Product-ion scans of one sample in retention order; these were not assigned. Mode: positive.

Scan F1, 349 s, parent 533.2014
105.0344; 91
163.0732; 159
197.0115; 35
215.0239; 39
362.1294; 999
363.1288; 95
503.1373; 149
504.1391; 60
531.3608; 81

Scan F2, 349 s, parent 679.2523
337.1050; 999
338.1082; 209
365.1360; 554
366.1382; 123

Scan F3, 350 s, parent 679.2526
337.1051; 999
338.1075; 206
339.1118; 48
365.1365; 697
366.1393; 145
676.9038; 31

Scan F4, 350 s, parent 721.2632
163.0752; 317
365.1366; 999
366.1405; 208
367.1358; 36
379.1160; 523
380.1209; 113
381.1280; 34

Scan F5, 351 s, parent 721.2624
163.0750; 158
365.1352; 999
366.1398; 171
379.1136; 463
380.1197; 110

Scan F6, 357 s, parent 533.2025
105.0334; 102
163.0759; 196
179.0021; 30
197.0126; 40
215.0243; 40
301.1096; 49
362.1288; 999
363.1312; 113
399.1113; 79
503.1387; 118
504.1415; 38
521.1477; 56

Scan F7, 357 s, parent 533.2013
105.0336; 122
149.0599; 39
163.0754; 203
179.0024; 33
197.0129; 35
215.0233; 39
301.1094; 36
362.1286; 999
363.1322; 110
399.1126; 97
503.1376; 129
504.1423; 46
521.1484; 39

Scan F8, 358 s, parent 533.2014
105.0338; 104
149.0603; 43
163.0754; 274
164.0783; 30
179.0038; 35
197.0119; 46
215.0233; 35
301.1078; 38
362.1284; 999
363.1298; 95
399.1104; 70
503.1373; 123
504.1413; 35
521.1490; 42

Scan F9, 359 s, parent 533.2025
105.0337; 65
163.0759; 149
362.1286; 999
363.1309; 115
399.1115; 55
503.1383; 96
504.1407; 35

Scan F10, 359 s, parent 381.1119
95.0857; 91
121.1036; 173
124.1267; 120
133.0981; 98
147.1136; 176
185.1291; 95
193.1492; 91
204.1821; 158
244.0212; 101
301.2538; 126
337.2112; 110
379.0977; 107
379.2960; 158
381.1098; 999

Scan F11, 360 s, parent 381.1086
121.1035; 79
122.1072; 84
153.1279; 76
250.1906; 102
262.2699; 79
275.7524; 94
281.1092; 99
301.2511; 99
305.2042; 74
316.0032; 81
347.2590; 79
362.3025; 79
379.2887; 94
381.1077; 999

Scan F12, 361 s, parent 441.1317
101.0716; 110
105.0336; 71
107.0865; 33
121.0640; 44
163.0753; 999
164.0765; 85
165.0847; 33
201.1611; 126
225.0930; 31
313.2511; 52
421.3454; 47

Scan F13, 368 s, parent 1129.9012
149.1330; 38
163.1479; 35
195.1393; 49
249.1854; 40
263.2007; 37
323.2739; 59
341.2847; 111
359.2952; 999
360.2984; 252
735.5930; 68
736.5956; 34
753.6035; 324
754.6064; 165
755.6086; 43

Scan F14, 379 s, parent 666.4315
89.0575; 96
125.0011; 60
133.0863; 110
143.1117; 43
177.1158; 81
184.0731; 999
185.0814; 56
365.1429; 64
407.2031; 45
657.4161; 55
657.9063; 42
663.4653; 996
664.4673; 398
666.4298; 590

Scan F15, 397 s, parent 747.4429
179.0681; 33
259.0345; 36
315.0965; 51
389.1725; 57
445.2334; 999
446.2362; 241
447.2390; 35

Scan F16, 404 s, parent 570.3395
85.0833; 40
89.0411; 183
133.0586; 204
134.0603; 24
177.0763; 104
183.1744; 35
221.0926; 29
271.2065; 22
315.2294; 37
371.1493; 70
553.3160; 450
554.3222; 138
555.3218; 24
570.3398; 999

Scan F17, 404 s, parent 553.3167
85.0830; 113
89.0412; 653
99.0950; 85
113.1098; 70
127.1219; 73
133.0584; 759
177.0742; 398
183.1728; 179
221.0926; 131
265.1066; 61
271.2086; 173
315.2242; 163
371.1502; 422
553.3168; 999

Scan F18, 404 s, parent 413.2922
128.0354; 80
131.0590; 91
145.0739; 153
146.0757; 79
149.1031; 86
159.0838; 221
173.0970; 123
185.0960; 76
201.1227; 91
213.1180; 165
255.1592; 120
395.2891; 484
396.2864; 185
413.2945; 999

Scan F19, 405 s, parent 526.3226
85.0838; 63
89.0413; 316
90.0469; 40
127.1215; 44
133.0582; 283
177.0761; 159
183.1743; 40
239.0997; 36
315.2229; 52
327.1339; 193
328.1348; 41
509.2997; 999
510.3015; 304
526.3231; 959

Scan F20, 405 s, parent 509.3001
85.0836; 146
89.0408; 928
113.1107; 106
133.0591; 999
177.0764; 452
183.1730; 191
221.0939; 157
227.1896; 76
265.1095; 86
271.2108; 189
283.1147; 101
315.2238; 182
327.1338; 606
509.2971; 796

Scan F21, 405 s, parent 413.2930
95.0677; 105
109.0782; 121
133.0685; 72
159.0883; 119
219.1297; 76
241.1429; 74
253.1414; 72
394.2636; 74
395.2854; 349
396.2301; 99
396.2891; 172
411.2229; 135
411.2768; 170
413.2939; 999

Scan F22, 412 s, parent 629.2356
133.0877; 20
149.0604; 26
163.0696; 22
261.1095; 169
262.1147; 33
325.2056; 86
336.1225; 35
337.1001; 27
409.1267; 99
410.1320; 33
507.1990; 78
611.4800; 26
627.3804; 21
629.2363; 999

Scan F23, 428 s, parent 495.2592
89.0598; 54
133.0883; 19
161.1356; 18
205.0278; 20
283.1758; 39
383.1327; 19
439.1931; 83
440.1984; 29
475.2991; 46
479.3932; 46
492.3302; 18
493.2871; 33
493.3318; 151
495.2573; 999

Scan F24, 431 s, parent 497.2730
329.0859; 21
365.1894; 42
366.1898; 12
385.1479; 76
393.1956; 18
394.1954; 11
441.2082; 148
442.2152; 33
494.3677; 21
494.5586; 15
495.2561; 127
495.3259; 24
495.3527; 23
497.2737; 999

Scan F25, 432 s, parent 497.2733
133.0851; 50
147.1181; 36
329.0858; 58
365.1942; 159
366.1981; 49
385.1443; 48
393.1868; 83
441.2112; 190
442.2131; 39
494.5729; 103
495.2591; 672
495.3472; 87
495.4021; 42
497.2750; 999

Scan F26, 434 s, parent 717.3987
133.1037; 59
308.2926; 149
337.0480; 60
337.1061; 999
337.2476; 46
338.1072; 225
365.1363; 160
395.3752; 55
403.2903; 71
417.2936; 57
545.3447; 89
713.4969; 48
714.4731; 112
715.4371; 125

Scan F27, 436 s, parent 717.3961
337.1054; 999
338.1105; 212
339.1140; 41
403.2835; 117
404.2849; 43

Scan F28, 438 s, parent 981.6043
179.0690; 33
259.0355; 42
315.0976; 101
527.2393; 53
545.2515; 35
601.3113; 999
602.3151; 313
603.3177; 58

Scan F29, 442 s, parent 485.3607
124.1022; 14
126.0960; 14
175.0455; 17
224.7431; 14
291.2233; 17
313.2762; 16
322.2714; 13
391.3365; 17
443.3106; 17
466.3867; 23
482.2859; 25
482.4119; 15
483.3780; 156
485.3584; 999

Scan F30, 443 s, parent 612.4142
99.0809; 76
117.0846; 54
135.1166; 56
157.1232; 85
180.9912; 52
186.1178; 57
193.1389; 49
317.1720; 92
601.4283; 50
609.3677; 75
609.3981; 65
609.9438; 96
610.4131; 65
612.4139; 999

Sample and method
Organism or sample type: Homo sapiens
Instrument: maXis
Study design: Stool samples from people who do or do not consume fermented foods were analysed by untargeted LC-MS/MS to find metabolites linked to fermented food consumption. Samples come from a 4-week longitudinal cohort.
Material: feces
Project: Danone fermentation study
Keywords: fecal, fermentation, fermented foods
